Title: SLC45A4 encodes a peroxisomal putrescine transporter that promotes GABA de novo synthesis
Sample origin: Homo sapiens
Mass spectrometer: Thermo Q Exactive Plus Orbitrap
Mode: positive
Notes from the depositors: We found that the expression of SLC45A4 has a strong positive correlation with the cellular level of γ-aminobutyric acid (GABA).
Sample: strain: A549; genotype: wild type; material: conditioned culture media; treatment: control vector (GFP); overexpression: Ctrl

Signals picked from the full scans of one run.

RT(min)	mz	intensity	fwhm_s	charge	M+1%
6.65	247.885	5.1e4	30	-	-
6.66	100.051	5.4e4	36	-	-
6.66	205.143	4.5e4	32	-	-
6.67	128.071	4.0e4	18	-	-
6.69	231.084	1.7e5	43	-	-
6.70	121.071	5.8e4	8	-	-
6.70	119.086	5.0e4	4	-	-
6.70	111.017	4.7e4	28	-	-
6.70	94.066	4.5e4	34	-	-
6.70	240.180	3.9e4	39	-	-
6.70	202.001	4.8e4	30	-	-
6.70	124.024	4.2e4	35	-	-
6.70	163.983	4.0e4	12	-	-
6.70	117.066	3.8e4	3	-	-
6.70	191.091	3.7e4	6	-	-
6.71	182.032	1.5e5	41	-	-
6.71	207.123	3.7e4	27	-	-
6.73	127.123	1.1e5	45	-	-
6.73	237.133	4.1e4	3	-	-
6.74	193.002	4.6e4	19	-	-
6.74	225.072	9.7e4	38	-	-
6.74	145.134	5.4e4	47	-	-
6.74	584.356	5.2e4	9	-	-
6.74	535.883	4.2e4	4	-	-
6.75	203.934	7.8e4	60	-	-
6.75	119.086	5.3e4	4	-	-
6.75	82.053	4.4e4	140	-	-
6.75	265.177	1.3e5	38	-	-
6.77	117.066	3.7e4	2	-	-
6.77	100.087	9.4e4	48	-	-
6.78	203.092	3.9e4	10	-	-
6.78	146.093	1.5e5	11	-	-
6.78	197.968	4.4e4	8	-	-
6.80	182.139	5.4e4	197	-	-
6.81	119.085	4.0e4	2	-	-
6.81	143.082	3.9e4	10	-	-
6.82	96.056	5.1e4	84	-	-
6.82	380.254	5.1e4	106	-	-
6.82	156.102	4.3e4	58	-	-
6.82	392.288	4.1e4	20	-	-
6.82	157.170	8.3e4	51	-	-
6.82	245.136	4.2e4	9	-	-
6.83	159.970	3.8e4	13	-	-
6.84	167.049	1.1e5	40	-	-
6.84	76.076	4.3e4	44	-	-
6.84	142.086	4.0e4	3	-	-
6.84	157.974	9.1e4	39	-	-
6.84	206.078	7.0e4	39	-	-
6.85	139.988	1.1e5	42	-	-
6.85	176.997	1.1e5	39	-	-
6.85	202.994	1.1e5	42	-	-
6.85	176.092	6.0e4	15	-	-
6.85	146.222	3.9e4	17	-	-
6.86	184.133	4.1e4	53	-	-
6.86	200.005	1.3e5	43	-	-
6.86	185.021	5.7e4	33	-	-
6.86	141.983	5.2e4	35	-	-
6.86	584.357	3.9e4	19	-	-
6.87	556.909	8.4e4	9	-	-
6.87	535.883	7.5e4	9	-	-
6.87	553.913	5.5e4	9	-	-
6.87	183.062	4.6e4	35	-	-
6.88	199.039	7.1e4	40	-	-
6.88	208.133	4.0e4	23	-	-
6.88	278.131	3.8e4	19	-	-
6.88	256.014	5.6e4	23	-	-
6.89	158.165	1.1e5	53	-	-
6.89	256.024	4.6e4	16	-	-
6.89	242.053	4.4e4	21	-	-
6.89	184.046	8.7e4	39	-	-
6.90	78.119	6.5e4	42	-	-
6.90	588.959	1.0e5	9	-	-
6.90	208.118	4.2e4	45	-	-
6.90	146.109	3.7e4	17	-	-
6.91	214.988	1.6e5	24	-	-
6.91	597.913	5.9e4	7	-	-
6.91	218.034	4.9e4	30	-	-
6.92	158.013	5.5e4	38	-	-
6.92	168.077	4.4e4	10	-	-
6.92	278.211	3.8e4	9	-	-
6.92	291.972	3.7e4	6	-	-
6.93	164.029	1.2e5	19	-	-
6.93	196.155	4.1e4	8	-	-
6.93	302.196	3.8e4	32	-	-
6.93	573.936	8.0e4	8	-	-
6.93	573.911	5.4e4	9	-	-
6.93	89.108	3.9e4	9	-	-
6.94	74.061	1.4e5	28	-	-
6.94	570.940	7.1e4	8	-	-
6.94	614.939	6.5e4	12	-	-
6.94	165.076	5.8e4	17	-	-
6.95	125.071	1.8e5	740	-	-
6.95	182.102	1.0e5	15	-	-
6.95	121.069	6.3e4	19	-	-
6.95	114.067	4.2e4	10	-	-
6.96	142.134	6.6e4	46	-	-
6.96	230.175	3.7e4	4	-	-
6.96	87.067	6.9e4	41	-	-
6.97	213.160	4.2e4	39	-	-
6.97	205.143	3.9e4	6	-	-
6.97	250.995	5.3e4	30	-	-
6.97	210.019	4.3e4	4	-	-
6.98	115.062	8.0e4	75	-	-
6.99	117.030	5.1e4	197	-	-
6.99	160.097	6.0e4	35	-	-
6.99	292.987	4.2e4	5	-	-
6.99	191.092	4.2e4	41	-	-
7.00	227.991	4.8e4	8	-	-
7.00	262.113	4.6e4	47	-	-
7.00	168.063	4.5e4	6	-	-
7.01	392.265	5.3e4	27	-	-
7.01	88.040	4.7e4	45	-	-
7.01	128.071	4.6e4	44	-	-
7.01	172.133	4.6e4	84	-	-
7.01	185.129	4.0e4	45	-	-
7.01	123.100	3.8e4	15	-	-
7.02	155.076	3.8e4	23	-	-
7.02	315.123	1.2e5	61	-	-
7.02	205.068	3.8e4	15	-	-
7.03	385.210	4.7e4	39	-	-
7.03	188.092	3.9e4	13	-	-
7.03	141.066	5.7e4	67	-	-
7.03	126.066	4.0e4	43	-	-
7.03	206.129	3.9e4	28	-	-
7.05	195.114	8.2e4	118	-	-
7.05	197.090	6.6e4	48	-	-
7.08	306.011	3.9e4	25	-	-
7.08	94.066	3.8e4	5	-	-
7.09	322.186	3.9e4	38	-	-
7.10	254.005	1.7e5	51	-	-
7.11	354.264	4.4e4	66	-	-
7.11	222.062	3.7e4	5	-	-
7.12	269.016	1.4e5	50	-	-
7.12	123.081	3.9e4	29	-	-
7.12	234.170	1.1e5	41	-	-
7.12	178.022	5.1e4	52	-	-
7.12	221.078	4.9e4	32	-	-
7.12	208.935	4.1e4	9	-	-
7.12	244.264	3.9e4	47	-	-
7.13	113.035	4.4e4	48	-	-
7.13	167.118	4.1e4	39	-	-
7.14	76.040	7.5e4	15	-	-
7.15	369.076	8.0e4	7	-	-
7.15	138.030	4.1e4	42	-	-
7.15	393.265	4.1e4	6	-	-
7.15	225.196	3.9e4	22	-	-
7.16	347.094	1.5e5	8	-	-
7.18	180.049	5.8e4	50	-	-
7.19	391.058	4.7e4	5	-	-
7.20	230.989	1.3e5	124	-	-
7.20	158.067	3.7e4	25	-	-
7.21	217.107	1.1e5	10	-	-
7.21	415.278	4.1e4	5	-	-
7.21	284.134	3.9e4	9	-	-
7.22	101.060	4.3e4	66	-	-
7.23	232.023	6.0e4	28	-	-
7.23	229.155	4.9e4	12	-	-
7.27	217.106	9.7e4	5	-	-
7.29	225.052	1.4e5	112	-	-
7.29	327.141	4.4e4	30	-	-
7.29	195.080	3.9e4	6	-	-
7.29	130.061	1.1e5	41	-	-
7.29	505.024	5.9e4	8	-	-
7.29	226.034	4.7e4	28	-	-
7.30	227.068	1.2e5	105	-	-
7.30	385.090	7.7e4	101	-	-
7.30	524.111	4.5e4	6	-	-
7.30	168.946	3.7e4	25	-	-
7.31	116.046	5.1e4	59	-	-
7.31	447.109	4.5e4	6	-	-
7.31	387.088	4.1e4	6	-	-
7.32	325.113	4.0e4	5	-	-
7.32	217.106	9.8e4	8	-	-
7.34	247.034	8.8e4	34	-	-
7.34	279.074	3.8e4	25	-	-
7.35	264.061	7.8e4	44	-	-
7.35	123.085	4.4e4	39	-	-
7.35	301.056	4.4e4	26	-	-
7.36	402.117	3.8e4	27	-	-
7.36	249.050	1.3e5	33	-	-
7.40	437.291	3.9e4	6	-	-
7.43	206.067	3.9e4	39	-	-
7.43	217.106	1.1e5	5	-	-
7.43	115.076	4.4e4	64	-	-
7.44	330.958	5.6e4	8	-	-
7.44	389.258	4.1e4	10	-	-
7.44	393.265	3.9e4	8	-	-
7.45	540.330	4.7e4	19	-	-
7.45	108.084	6.8e4	6	-	-
7.46	273.043	6.3e4	18	-	-
7.46	584.357	5.3e4	27	-	-
7.46	213.022	4.4e4	17	-	-
7.46	316.197	4.0e4	36	-	-
7.46	264.253	3.8e4	31	-	-
7.47	240.181	4.7e4	56	-	-
7.47	342.212	3.9e4	33	-	-
7.47	217.106	9.5e4	8	-	-
7.48	110.109	5.2e4	8	-	-
7.48	264.144	4.1e4	5	-	-
7.48	256.264	3.8e4	6	-	-
7.49	290.966	1.6e5	17	-	-
7.49	188.035	1.3e5	13	-	-
7.49	170.137	5.7e4	549	-	-
7.49	117.066	4.5e4	99	-	-
7.49	153.103	5.2e4	153	-	-
7.49	181.134	4.1e4	84	-	-
7.49	198.149	3.9e4	50	-	-
7.50	205.130	1.1e5	12	-	-
7.50	149.083	8.2e4	13	-	-
7.50	224.186	4.8e4	194	-	-
7.50	76.076	4.5e4	24	-	-
7.50	146.118	1.5e5	11	-	-
7.50	273.167	4.8e4	3	-	-
7.50	113.035	3.7e4	3	-	-
7.51	140.057	5.7e4	36	-	-
7.51	141.102	4.9e4	71	-	-
7.51	350.326	4.3e4	12	-	-
7.51	112.076	3.9e4	4	-	-
7.51	227.089	3.7e4	12	-	-
7.51	132.057	4.7e4	4	-	-
7.52	170.056	7.4e4	10	-	-
7.52	628.383	6.0e4	27	-	-
7.52	331.092	5.3e4	9	-	-
7.52	166.098	5.1e4	139	-	-
7.52	174.128	4.1e4	5	-	-
7.53	315.128	1.6e5	6	-	-
7.53	437.035	1.2e5	11	-	-
7.53	399.178	7.9e4	18	-	-
7.53	293.146	5.4e4	7	-	-
7.53	650.396	4.9e4	31	-	-
7.53	268.176	4.4e4	61	-	-
7.53	524.161	4.2e4	4	-	-
7.53	179.118	3.9e4	43	-	-
7.53	349.065	3.9e4	2	-	-
7.53	227.139	3.7e4	3	-	-
7.53	354.113	9.6e4	11	-	-
7.53	527.143	7.8e4	8	-	-
7.53	252.095	6.2e4	8	-	-
7.53	230.140	4.0e4	67	-	-
7.54	129.066	5.2e4	22	-	-
7.54	159.113	4.8e4	154	-	-
7.55	154.102	1.1e5	11	-	-
7.55	208.133	4.0e4	5	-	-
7.55	229.203	3.8e4	3	-	-
7.55	162.113	3.8e4	2	-	-
7.55	459.017	8.1e4	12	-	-
7.55	505.161	6.5e4	9	-	-
7.55	371.047	5.9e4	9	-	-
7.55	187.030	5.2e4	7	-	-
7.55	322.186	4.3e4	13	-	-
7.55	539.172	4.3e4	7	-	-
7.55	196.155	4.1e4	5	-	-
7.56	393.103	5.7e4	17	-	-
7.56	252.189	4.8e4	96	-	-
7.56	459.304	4.5e4	12	-	-
7.56	203.092	4.3e4	38	-	-
7.56	373.137	4.2e4	3	-	-
7.56	222.149	4.0e4	2	-	-
7.56	279.074	3.9e4	46	-	-
7.56	156.077	3.8e4	10	-	-
7.56	147.021	1.5e5	4	-	-
7.56	192.044	9.8e4	14	-	-
7.56	350.045	6.5e4	18	-	-
7.56	116.082	4.8e4	13	-	-
7.57	335.181	6.5e4	30	-	-
7.57	157.050	5.2e4	140	-	-
7.57	147.162	4.0e4	2	-	-
7.57	206.067	4.0e4	5	-	-
7.57	288.290	1.5e5	541	-	-
7.57	207.014	8.8e4	15	-	-
7.57	420.279	7.4e4	45	-	-
7.57	392.288	4.4e4	80	-	-
7.57	256.264	4.4e4	2	-	-
7.57	225.196	4.0e4	2	-	-
7.57	360.223	3.9e4	2	-	-
7.57	227.128	3.9e4	3	-	-
7.57	235.154	3.9e4	8	-	-
7.57	126.066	3.8e4	3	-	-
7.58	294.155	1.8e5	387	-	-
7.58	274.274	6.7e4	292	-	-
7.58	220.118	5.1e4	99	-	-
7.58	438.379	4.4e4	22	-	-
7.58	167.118	4.2e4	92	-	-
7.58	326.217	4.0e4	6	-	-
7.59	217.106	1.0e5	6	-	-
7.59	237.196	7.6e4	543	-	-
7.59	378.092	7.0e4	15	-	-
7.59	310.222	4.4e4	113	-	-
7.59	437.290	4.1e4	2	-	-
7.59	389.257	4.0e4	6	-	-
7.59	160.097	3.9e4	20	-	-
7.59	584.858	3.8e4	4	-	-
7.59	151.087	3.7e4	6	-	-
7.59	276.018	5.6e4	18	-	-
7.59	330.958	4.6e4	12	-	-
7.60	126.055	3.9e4	5	-	-
7.60	139.050	1.3e5	5	-	-
7.61	188.092	4.0e4	6	-	-
7.61	540.330	5.0e4	8	-	-
7.61	138.066	4.8e4	97	-	-
7.61	237.133	4.0e4	37	-	-
7.61	350.326	3.8e4	11	-	-
7.61	267.195	3.8e4	7	-	-
7.62	222.170	4.1e4	15	-	-
7.62	139.050	1.2e5	1	-	-
7.63	217.107	1.1e5	5	-	-
7.64	162.113	4.1e4	5	-	-
7.65	198.185	3.9e4	79	-	-
7.65	119.086	5.5e4	117	-	-
7.65	222.062	4.3e4	7	-	-
7.66	101.060	4.7e4	75	-	-
7.66	128.071	3.9e4	10	-	-
7.66	192.138	4.0e4	22	-	-
7.70	200.201	3.8e4	44	-	-
7.73	650.395	4.1e4	5	-	-
7.74	225.148	4.6e4	7	-	-
7.75	168.077	4.7e4	26	-	-
7.75	328.212	3.7e4	5	-	-
7.75	217.106	9.6e4	7	-	-
7.75	150.014	7.5e4	18	-	-
7.75	241.116	3.7e4	9	-	-
7.78	160.133	8.3e4	10	-	-
7.79	217.106	1.0e5	9	-	-
7.79	259.105	4.0e4	15	-	-
7.80	355.233	3.8e4	4	-	-
7.82	205.147	3.7e4	13	-	-
7.82	179.118	3.7e4	37	-	-
7.84	203.092	3.7e4	14	-	-
7.85	116.035	8.7e4	21	-	-
7.85	650.396	3.7e4	12	-	-
7.85	584.357	4.7e4	17	-	-
7.85	160.062	3.7e4	44	-	-
7.86	134.064	1.5e5	20	-	-
7.87	326.217	3.7e4	19	-	-
7.88	276.950	5.0e4	20	-	-
7.88	402.117	3.9e4	37	-	-
7.91	217.107	1.0e5	7	-	-
7.92	138.030	4.7e4	68	-	-
7.92	123.085	3.9e4	25	-	-
7.93	235.154	3.7e4	22	-	-
7.93	163.983	5.4e4	93	-	-
7.96	540.330	3.7e4	16	-	-
7.98	258.110	1.2e5	9	-	-
7.98	296.100	7.3e4	85	-	-
7.98	366.139	5.1e4	118	-	-
7.99	206.067	4.3e4	66	-	-
8.01	217.107	9.6e4	2	-	-
8.07	217.107	9.5e4	4	-	-
8.08	264.060	7.3e4	65	-	-
8.08	232.023	6.1e4	65	-	-
8.08	269.016	1.5e5	63	-	-
8.08	306.011	3.7e4	26	-	-
8.10	204.106	3.7e4	8	-	-
8.11	217.106	1.1e5	5	-	-
8.13	182.123	1.1e5	11	-	-
8.13	262.113	3.7e4	26	-	-
8.13	207.159	4.9e4	539	-	-
8.14	249.050	1.3e5	64	-	-
8.14	237.133	3.7e4	24	-	-
8.16	197.968	6.3e4	117	-	-
8.17	338.108	4.9e4	69	-	-
8.19	217.106	1.0e5	3	-	-
8.27	174.128	3.7e4	32	-	-
8.27	481.317	4.0e4	12	-	-
8.27	496.304	4.0e4	18	-	-
8.27	244.264	3.9e4	21	-	-
8.27	305.158	3.7e4	11	-	-
8.28	301.056	3.9e4	36	-	-
8.29	326.254	5.8e4	666	-	-
8.30	584.356	6.2e4	40	-	-
8.30	194.147	4.5e4	126	-	-
8.30	606.871	4.1e4	12	-	-
8.30	628.885	3.9e4	4	-	-
8.30	393.265	5.4e4	45	-	-
8.31	230.140	3.9e4	75	-	-
8.34	130.159	1.2e5	403	-	-
8.34	628.383	5.0e4	38	2	85
8.34	562.845	4.1e4	6	-	-
8.34	584.858	3.8e4	6	-	-
8.36	518.317	6.8e4	45	-	-
8.36	540.330	6.5e4	31	-	-
8.36	672.409	3.9e4	12	-	-
8.36	166.051	3.7e4	3	-	-
8.37	237.134	4.0e4	6	-	-
8.37	220.044	5.7e4	114	-	-
8.38	205.033	6.8e4	87	-	-
8.39	197.128	3.8e4	4	-	-
8.39	217.106	1.1e5	17	-	-
8.39	188.092	4.2e4	10	-	-
8.40	208.935	4.2e4	62	-	-
8.40	178.059	6.0e4	48	-	-
8.43	650.396	5.8e4	39	-	-
8.43	253.044	9.6e4	117	-	-
8.43	606.370	7.6e4	23	-	-
8.43	459.304	4.8e4	42	-	-
8.43	318.264	4.3e4	41	-	-
8.43	180.049	3.7e4	8	-	-
8.44	297.057	1.8e5	10	-	-
8.44	177.038	8.1e4	142	-	-
8.44	562.343	7.9e4	27	-	-
